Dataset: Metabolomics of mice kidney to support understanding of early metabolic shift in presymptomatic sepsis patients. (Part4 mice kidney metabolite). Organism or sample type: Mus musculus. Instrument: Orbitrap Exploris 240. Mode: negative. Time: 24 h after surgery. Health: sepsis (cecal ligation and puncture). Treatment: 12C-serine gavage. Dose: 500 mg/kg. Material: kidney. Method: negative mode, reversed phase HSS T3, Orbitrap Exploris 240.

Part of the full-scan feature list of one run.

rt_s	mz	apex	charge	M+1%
263	302.951	5.8e4	-	-
263	292.922	5.7e4	-	-
264	362.042	1.7e5	1	16
264	352.013	1.3e5	-	-
264	218.067	1.0e5	-	-
264	319.045	5.7e4	-	-
264	244.130	3.4e5	-	-
264	262.087	2.5e5	-	-
264	331.112	2.3e5	-	-
264	116.929	2.1e5	-	-
264	188.941	1.9e5	1	11
264	497.110	1.6e5	-	-
264	487.081	1.1e5	-	-
264	358.047	1.1e5	-	-
264	370.994	9.9e4	-	-
264	218.117	9.1e4	-	-
264	185.947	8.9e4	-	-
264	317.044	8.6e4	-	-
264	243.099	7.9e4	-	-
264	133.014	7.5e4	-	-
264	452.112	6.4e4	-	-
264	488.158	5.7e4	-	-
265	325.997	4.3e5	1	10
265	506.063	4.0e5	1	24
265	461.065	3.8e5	1	25
265	460.057	3.3e5	-	-
265	596.134	3.1e5	-	-
265	483.928	2.7e5	1	34
265	367.000	2.7e5	-	-
265	232.931	2.4e5	1	15
265	451.037	2.0e5	-	-
265	191.020	1.8e5	-	-
265	383.122	1.8e5	-	-
265	305.939	1.7e5	-	-
265	315.968	1.2e5	1	12
265	307.936	1.1e5	-	-
265	229.937	9.6e4	-	-
265	334.005	9.3e4	1	19
265	215.104	9.3e4	-	-
265	143.952	8.8e4	-	-
